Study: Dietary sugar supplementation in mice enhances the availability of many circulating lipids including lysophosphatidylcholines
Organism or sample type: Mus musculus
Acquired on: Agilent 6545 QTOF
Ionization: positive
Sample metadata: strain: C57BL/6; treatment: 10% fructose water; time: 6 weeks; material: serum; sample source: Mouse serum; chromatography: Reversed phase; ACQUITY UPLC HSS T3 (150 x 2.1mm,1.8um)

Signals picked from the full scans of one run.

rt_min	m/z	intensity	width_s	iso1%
3.72	578.4	4.4e2	8	-
3.72	555.4	3.6e2	11	-
3.73	530.4	7.8e2	20	-
3.73	542.3	7.5e2	8	-
3.73	517.4	5.2e2	18	-
3.74	226.3	4.5e2	8	-
3.75	502.4	1.5e3	3	-
3.75	540.3	2.2e3	10	33
3.75	792.1	5.9e2	10	-
3.75	448.3	4.4e2	11	-
3.75	1144.7	3.9e2	7	-
3.77	777.3	3.5e2	7	-
3.78	814.1	4.8e2	11	-
3.78	371.2	3.9e2	7	-
3.79	332.3	2.5e3	10	27
3.79	634.4	6.7e2	7	-
3.80	511.4	8.2e2	7	-
3.80	576.4	5.0e2	10	-
3.81	616.8	3.9e2	9	-
3.82	612.4	6.4e2	14	-
3.84	749.3	1.4e3	13	-
3.84	763.3	9.8e2	12	50
3.84	614.2	9.5e2	13	48
3.84	327.2	5.8e2	10	-
3.84	385.3	4.4e2	8	-
3.84	676.2	3.6e2	5	-
3.85	175.1	6.6e2	7	-
3.85	532.4	5.8e2	10	-
3.85	548.3	4.1e2	6	-
3.86	750.3	6.1e2	15	-
3.87	362.3	9.5e2	13	-
3.87	590.4	9.2e2	12	-
3.87	590.9	7.0e2	12	-
3.87	1159.5	6.8e2	4	68
3.87	743.3	4.0e2	6	-
3.88	265.3	6.1e2	9	-
3.89	617.4	1.3e3	6	45
3.89	467.4	1.1e3	9	30
3.89	554.3	5.9e2	8	-
3.89	742.3	1.1e3	8	-
